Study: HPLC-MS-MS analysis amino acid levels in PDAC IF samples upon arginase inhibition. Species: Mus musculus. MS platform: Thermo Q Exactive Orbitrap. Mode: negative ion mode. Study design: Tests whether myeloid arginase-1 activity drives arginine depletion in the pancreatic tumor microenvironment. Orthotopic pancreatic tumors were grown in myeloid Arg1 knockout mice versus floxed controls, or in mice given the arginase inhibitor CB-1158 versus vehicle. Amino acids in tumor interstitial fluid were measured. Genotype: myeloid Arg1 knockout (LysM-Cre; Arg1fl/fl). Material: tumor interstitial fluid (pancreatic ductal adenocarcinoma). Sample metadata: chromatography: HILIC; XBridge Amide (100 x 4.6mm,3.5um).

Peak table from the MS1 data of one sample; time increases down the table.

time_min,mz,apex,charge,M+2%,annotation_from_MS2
0.14,146.9660,7.7e5,-,-,
0.19,60.0171,2.3e6,1,-,
0.27,61.0180,2.0e6,-,-,
0.39,88.0406,8.9e5,-,-,
0.47,60.0171,2.4e6,1,-,
0.50,61.0180,2.1e6,-,-,
0.50,61.9882,8.3e5,-,-,
0.60,89.0247,6.1e6,-,-,
0.60,65.0145,2.5e6,-,-,
0.65,60.0171,2.5e6,-,-,
0.70,65.0145,2.6e6,-,-,
0.73,89.0246,6.0e6,-,-,
0.75,88.0406,9.3e5,-,-,
0.78,89.0247,6.2e6,-,-,
0.78,65.0145,2.4e6,-,-,
0.81,88.0407,9.6e5,-,-,
0.88,141.0170,1.1e7,-,-,
0.88,60.0171,2.6e6,1,-,
0.88,116.0717,1.2e6,-,-,C5H10NO2-
0.93,61.0181,1.9e6,-,-,
0.99,65.0145,2.6e6,-,-,
0.99,88.0407,9.3e5,-,-,
1.01,89.0247,6.0e6,-,-,
1.01,61.9882,7.5e5,-,-,
1.06,89.0247,6.1e6,-,-,
1.06,61.0180,2.0e6,-,-,
1.06,88.0407,9.6e5,-,-,
1.09,65.0145,2.8e6,-,-,
1.09,60.0171,2.5e6,-,-,
1.11,116.0717,1.1e6,-,-,C5H10NO2-
1.27,89.0247,6.1e6,-,-,
1.29,130.0874,1.9e6,-,-,
1.29,116.0717,1.2e6,-,-,C5H10NO2-
1.29,88.0407,9.7e5,-,-,
1.32,61.0180,2.1e6,-,-,
1.40,65.0145,2.8e6,-,-,
1.47,60.0171,2.5e6,1,-,
1.50,61.0180,2.0e6,-,-,
1.63,141.0170,1.2e7,1,-,
1.63,61.0180,2.0e6,-,-,
1.71,61.0180,2.0e6,-,-,
1.76,65.0145,2.9e6,-,-,
1.76,60.0171,2.6e6,-,-,
1.78,116.0717,1.2e6,-,-,C5H10NO2-
1.81,89.0247,5.9e6,-,-,
1.91,61.0180,2.0e6,-,-,
1.96,89.0247,6.1e6,-,-,
1.96,65.0145,2.7e6,-,-,
1.99,130.0874,1.8e6,-,-,
1.99,88.0407,9.7e5,-,-,
2.01,61.0180,1.9e6,-,-,
2.07,60.0171,2.6e6,1,-,
2.12,89.0247,5.5e6,-,-,
2.27,88.0407,9.4e5,-,-,
2.32,130.0874,1.8e6,-,-,
2.32,88.0407,9.2e5,-,-,
2.45,141.0170,1.2e7,-,-,
2.45,61.0180,2.0e6,-,-,
2.45,116.9725,7.5e5,-,-,
2.48,65.0145,3.0e6,-,-,
2.48,60.0171,2.6e6,-,-,
2.48,88.0407,9.3e5,-,-,
2.53,60.0171,2.5e6,-,-,
2.53,61.0180,1.9e6,-,-,
2.55,65.0145,2.7e6,-,-,
2.73,61.9882,7.3e5,-,-,
2.81,61.0180,2.0e6,-,-,
2.86,89.0247,5.7e6,-,-,
2.89,61.9882,7.6e5,-,-,
3.07,65.0144,2.6e6,-,-,
3.07,130.0874,1.7e6,-,-,
3.07,88.0407,9.7e5,-,-,
3.07,116.9286,7.6e5,-,-,
3.12,60.0171,2.3e6,1,-,
3.15,141.0170,1.1e7,-,-,
3.17,89.0247,5.7e6,-,-,
3.23,130.0874,1.8e6,-,-,
3.28,459.2940,7.5e6,1,3,
3.33,465.3046,7.2e6,1,3,
3.33,89.0247,5.3e6,-,-,
3.33,250.1448,1.1e6,1,-,
3.33,395.2446,1.0e6,1,-,
3.33,105.9604,9.9e5,-,-,
3.35,421.2268,8.8e6,1,2,
3.35,60.0171,4.3e6,-,-,
3.35,239.0597,2.1e6,-,-,
3.35,165.0409,1.7e6,1,6,
3.35,136.8918,1.1e6,-,-,
3.35,313.0786,1.1e6,-,-,
3.35,231.1754,7.5e5,1,-,
3.38,61.0180,2.6e6,-,-,
3.40,60.0171,4.0e6,-,-,
3.40,134.8947,3.9e6,-,-,
3.52,104.3324,3.2e6,-,-,
3.52,473.3842,2.9e6,1,-,
3.52,421.3093,1.9e6,1,39,
3.54,417.3223,1.1e9,1,4,
3.54,393.2780,1.8e8,1,31,
3.54,311.1688,1.3e8,1,4,
3.54,325.1845,8.4e7,1,3,
3.54,297.1531,6.0e7,1,4,
3.54,339.2003,2.8e7,1,3,
3.54,265.1479,2.6e7,1,4,
3.54,305.2157,1.6e7,1,4,
3.54,403.3070,8.2e6,1,-,
3.54,445.3536,6.9e6,1,4,
3.54,319.2315,6.4e6,1,3,
3.54,309.1742,4.1e6,1,16,
3.54,293.1792,2.8e6,1,-,
3.54,353.2006,2.7e6,1,-,
3.54,61.9882,2.7e6,-,-,
3.54,465.3035,1.8e6,-,-,
3.54,417.0984,1.6e6,-,-,
3.54,397.2268,1.5e6,-,-,
3.54,323.1687,1.4e6,1,31,
3.54,449.3411,1.4e6,1,30,
3.54,333.1526,1.2e6,-,-,
3.54,418.2171,1.2e6,-,-,
3.54,183.0108,1.1e6,-,-,
3.54,431.3378,9.0e5,-,-,
3.54,337.1845,8.0e5,-,-,
3.54,104.5833,7.3e5,-,-,
3.57,291.1999,2.1e7,1,5,
3.57,400.3073,2.0e7,1,4,
3.57,434.2663,5.5e6,1,-,
3.57,204.9812,5.0e6,1,-,
3.57,60.0171,3.7e6,-,-,
3.57,374.2456,3.2e6,1,-,
3.57,199.0071,3.2e6,1,8,
3.57,365.3431,1.8e6,1,-,
3.57,367.3592,1.8e6,1,-,
3.57,203.0020,1.4e6,-,-,
3.57,309.1532,1.1e6,-,-,
3.57,413.2926,9.0e5,-,-,
3.57,283.1104,7.2e5,-,-,
3.59,415.3073,4.4e6,1,94,
3.59,363.3275,1.3e6,1,-,
3.59,417.4207,9.6e5,-,-,
3.59,417.3766,9.4e5,-,-,
3.61,321.0440,1.8e6,1,-,
3.61,60.0155,9.0e5,-,-,
3.64,389.2913,1.3e8,1,3,
3.64,277.1844,3.4e7,1,4,
3.64,331.2644,9.5e6,1,2,
3.64,410.2219,3.9e6,1,35,
3.64,309.2800,2.5e6,1,-,
3.64,311.2957,2.1e6,1,-,
3.64,372.2764,2.0e6,1,-,
3.64,359.2960,1.1e6,1,-,
3.66,188.9864,3.2e7,1,4,
3.66,327.2331,1.9e7,1,1,
3.66,473.2179,1.0e7,1,5,
3.66,431.3019,6.8e6,1,-,
3.66,407.2571,4.1e6,1,24,
3.66,329.2486,4.0e6,1,-,
3.66,307.2642,3.1e6,1,-,
3.66,187.0071,2.7e6,1,-,
3.66,116.9285,2.2e6,-,-,
3.66,393.2993,1.1e6,-,-,
3.68,303.2330,1.0e8,1,2,
3.68,365.2468,9.5e6,1,30,
3.68,305.2486,5.0e6,1,-,
3.68,449.1734,3.1e6,1,33,
3.68,433.3173,3.0e6,1,8,
3.68,375.2745,8.2e5,-,-,
3.71,283.2642,7.3e7,1,2,
3.71,172.9914,5.0e7,1,4,
3.71,281.2486,4.4e7,1,-,
3.71,253.0176,5.5e6,1,-,
3.71,153.0194,5.5e6,1,-,
3.71,409.2735,2.8e6,1,26,
3.71,467.3150,2.0e6,1,27,
3.71,321.2436,1.2e6,-,-,
3.71,269.2482,1.2e6,1,-,
3.71,491.3597,1.0e6,-,-,
3.73,421.1554,5.6e6,1,30,
3.73,445.1999,2.1e6,1,-,
3.73,445.1867,1.1e6,1,-,
3.75,279.2330,7.2e7,1,2,
3.75,301.2176,1.3e6,1,54,
3.75,315.2543,1.0e6,-,-,
3.78,255.2330,9.8e7,1,1,
3.78,277.2174,4.6e6,1,-,
3.80,60.0171,5.1e6,-,-,
3.82,253.2174,1.2e7,1,5,
3.82,251.2018,1.2e6,1,-,
3.82,241.2173,1.1e6,1,-,
3.82,347.2591,8.9e5,1,-,
3.82,353.2106,8.6e5,1,70,
3.85,212.0024,9.3e6,1,4,
3.85,89.0246,5.8e6,-,-,
3.85,60.0170,5.2e6,-,-,
3.85,249.1861,2.2e6,1,-,
3.87,227.2017,5.4e6,1,-,
3.87,225.1861,2.7e6,1,-,
3.87,134.8947,1.3e6,-,-,
3.87,343.2282,1.3e6,1,-,
3.87,88.0406,7.9e5,-,-,
3.89,319.2281,9.3e6,1,2,
3.89,299.2593,8.9e5,1,-,
3.92,89.0247,6.0e6,-,-,
3.92,144.0455,5.3e6,1,-,
3.92,223.1704,3.2e6,1,-,
3.92,297.2435,1.5e6,1,-,
3.97,295.2279,4.8e6,1,-,
3.97,271.2277,2.0e6,1,-,
3.97,199.1704,1.5e6,1,-,
3.97,293.2121,1.4e6,1,-,
3.99,269.2122,3.0e6,1,-,
3.99,188.0024,7.4e5,1,-,
4.02,197.1548,1.1e6,1,-,
4.04,267.1965,5.1e6,1,-,
4.09,89.0247,6.5e6,-,-,
4.09,112.9856,4.1e6,1,-,
4.09,65.0145,2.3e6,-,-,
4.09,121.0295,1.3e6,1,-,
4.11,241.1809,1.7e7,1,1,
4.11,279.1967,6.7e6,1,2,
4.11,60.0171,4.8e6,-,-,
4.11,243.1964,4.0e6,1,1,
4.11,195.1391,1.1e6,1,-,
4.14,61.0180,2.8e6,-,-,
4.16,207.0121,8.0e5,1,-,
4.19,239.1652,2.8e7,1,1,
4.19,126.9051,6.9e6,-,-,
4.19,88.0406,1.0e6,-,-,
4.19,275.1417,7.7e5,1,31,
4.21,237.1496,2.2e6,1,8,
4.21,169.1235,1.1e6,1,-,
4.21,248.0799,7.7e5,2,-,
4.21,134.8947,7.3e5,-,-,
4.23,385.2000,1.4e7,1,7,
4.23,215.1652,5.8e6,1,-,
4.23,157.1234,9.9e5,1,-,
4.26,213.1497,7.2e6,1,-,
4.26,187.1340,2.8e6,1,-,
4.26,351.2180,2.1e6,1,-,
4.26,165.0921,9.9e5,1,-,
4.26,137.0245,8.0e5,1,-,
4.28,60.0171,4.0e6,-,-,
4.35,217.0030,3.5e6,1,1,
4.35,61.9882,1.3e6,-,-,
4.38,89.0247,1.1e7,1,-,
4.42,89.0247,1.1e7,1,-,
4.45,61.9882,4.8e6,-,-,
4.45,60.0171,3.5e6,-,-,
4.47,188.9864,1.2e6,-,-,
4.52,89.0247,1.1e7,-,-,
4.55,116.0717,1.5e6,-,-,C5H10NO2-
4.55,88.0407,1.2e6,-,-,
4.57,141.0170,1.3e7,-,-,
4.57,126.9051,1.0e7,-,-,
4.57,130.0874,2.3e6,-,-,
4.72,141.0170,1.3e7,-,-,
4.72,60.0171,3.6e6,1,-,
4.74,89.0247,8.3e6,-,-,
4.81,61.9883,6.5e6,-,-,
4.86,130.0873,2.1e6,-,-,
4.89,126.9051,7.1e6,-,-,
4.89,60.0171,3.6e6,-,-,
4.89,61.0180,2.4e6,-,-,
4.89,116.0717,1.3e6,-,-,C5H10NO2-
4.89,88.0406,1.1e6,-,-,
4.91,61.9882,7.4e6,-,-,
4.91,146.9660,2.7e6,-,-,
4.91,254.9816,2.7e6,1,3,
4.91,209.9490,1.6e6,1,12,
4.96,65.0144,2.7e6,-,-,
4.96,129.0194,9.8e5,-,-,
4.99,136.8917,1.2e6,-,-,
5.03,300.9214,8.5e5,1,-,
5.06,61.9882,7.6e6,-,-,
5.06,129.0558,6.9e6,-,-,
5.06,130.0874,2.0e6,-,-,
5.06,88.0406,1.0e6,-,-,
5.08,89.0246,7.0e6,-,-,
5.13,61.9882,7.3e6,-,-,
5.13,89.0246,6.4e6,-,-,
5.23,236.0047,5.1e6,1,2,
5.38,134.8947,6.7e6,-,-,
5.38,136.8918,2.1e6,-,-,
5.38,88.0406,9.5e5,-,-,
5.38,135.8948,7.4e5,-,-,
5.45,60.0171,3.7e6,-,-,
5.45,61.0180,2.4e6,-,-,
5.47,141.0170,1.6e7,1,1,
5.47,116.9725,1.3e6,-,-,
5.50,208.9859,1.4e7,1,33,
5.50,233.0302,9.0e6,1,1,
5.50,129.0195,5.0e6,1,1,
5.50,155.0018,2.2e6,1,5,
5.50,128.0354,1.4e6,-,-,C5H6NO3-
5.50,108.9019,1.2e6,-,-,
5.50,132.9465,1.0e6,-,-,
5.50,88.0406,9.0e5,-,-,
5.50,110.8990,8.3e5,-,-,
5.50,92.9280,8.3e5,-,-,
5.52,65.0145,3.2e6,-,-,
5.52,116.9286,2.3e6,-,-,
5.52,416.0223,1.5e6,1,3,
5.52,267.1964,1.3e6,1,-,
5.52,173.0092,9.6e5,1,-,
5.55,239.1652,1.2e7,1,1,
5.55,241.1808,6.9e6,1,-,
5.55,248.0799,3.7e6,2,-,
5.55,243.1964,1.7e6,1,-,
5.55,303.0721,1.4e6,1,-,
5.57,129.0557,5.8e7,1,-,
5.57,385.1999,1.9e7,1,7,
5.57,213.1496,6.9e6,1,-,
5.57,215.1652,5.3e6,1,-,
5.57,165.0921,1.2e6,1,-,
5.57,265.0748,1.1e6,1,-,
5.57,237.1496,1.1e6,1,-,
5.57,188.9515,8.0e5,-,-,
5.60,187.1340,7.9e6,1,-,
5.60,351.2179,5.9e6,1,2,
5.60,202.0510,2.2e6,1,-,
5.60,185.1184,1.1e6,1,-,
5.60,297.1344,7.6e5,1,-,
5.60,357.1556,7.6e5,1,-,
5.67,135.0122,1.8e7,1,4,
5.67,285.1820,2.7e6,1,1,
5.67,133.9918,2.1e6,1,4,
5.69,261.1374,2.9e6,1,31,
5.69,309.0286,9.7e5,1,4,
5.71,125.0357,1.6e6,-,-,
5.74,89.0247,5.9e6,-,-,
5.79,115.0401,1.3e7,1,-,
5.79,65.0145,2.7e6,-,-,
5.79,289.0565,2.6e6,1,2,
5.81,149.0608,1.6e6,1,-,
5.81,242.1761,1.0e6,1,-,
5.81,88.0407,9.4e5,-,-,
5.83,374.2220,1.5e6,1,30,
5.83,116.0717,1.2e6,-,-,C5H10NO2-
5.86,125.0357,1.2e7,1,-,
5.86,89.0247,5.8e6,-,-,
5.86,135.0452,4.3e6,1,-,
5.86,61.0180,2.4e6,-,-,
5.86,129.0194,1.9e6,-,-,
5.88,188.0718,2.1e6,1,-,
5.96,159.1027,4.0e6,1,-,
5.98,436.2837,1.1e6,1,3,
6.03,89.0247,6.4e6,-,-,
6.03,78.9191,8.4e5,-,-,
6.05,80.9171,1.1e6,-,-,
6.10,487.3057,3.8e6,1,26,
6.12,80.9171,2.1e6,-,-,
6.12,78.9191,2.0e6,-,-,
6.12,88.0407,1.0e6,-,-,
6.15,111.0200,6.2e6,-,-,
6.15,60.0171,3.6e6,1,-,
6.17,61.0180,2.4e6,-,-,
6.19,78.9191,5.4e6,-,-,
6.19,121.0295,2.9e6,1,-,
6.19,277.0597,2.9e6,1,30,
6.19,241.0829,1.2e6,1,-,
6.19,301.1042,8.3e5,1,-,
6.22,89.0247,7.5e6,-,-,
6.22,321.0094,2.3e6,1,98,
6.24,80.9171,1.2e7,-,-,
6.24,60.0171,3.6e6,-,-,
6.24,128.0353,1.4e6,-,-,
6.29,111.0200,6.5e7,1,-,
6.29,78.9191,1.3e7,-,-,
6.29,252.9353,7.9e6,1,96,
6.32,131.0714,1.5e6,1,-,
6.32,204.0665,7.6e5,1,-,
6.34,465.1662,1.0e7,1,3,
6.36,88.0406,1.1e6,-,-,
6.36,270.9457,9.4e5,1,99,
6.36,202.1085,7.3e5,1,-,
6.41,156.9909,9.0e6,-,-,
6.41,116.0717,1.3e6,-,-,C5H10NO2-
6.41,306.9935,1.1e6,1,94,
6.43,141.0170,1.1e7,-,-,
6.43,60.0171,3.6e6,-,-,
6.43,129.0194,2.6e6,-,-,
6.46,263.0438,2.7e6,1,28,
6.46,87.0090,8.0e5,-,-,
6.51,88.0406,1.0e6,-,-,
6.53,130.0874,2.2e6,-,-,
6.53,61.9882,1.9e6,-,-,
6.55,291.0721,1.7e6,1,2,
6.58,117.0557,1.9e7,1,-,
6.58,131.0714,2.9e6,1,-,
6.58,83.0254,7.7e5,-,-,
6.58,172.0981,7.3e5,1,-,
6.60,178.0511,5.3e6,1,-,
6.62,87.0090,3.5e7,1,1,
6.62,61.9882,3.2e6,-,-,
6.62,85.0299,9.6e5,-,-,
6.62,90.0189,7.4e5,-,-,
6.65,261.0251,8.2e6,1,2,
6.65,133.0506,2.1e6,1,-,
6.67,60.0171,3.5e6,-,-,
6.70,208.9859,3.4e7,1,32,
6.70,142.9986,2.0e7,1,1,
6.70,279.0357,3.6e6,1,2,
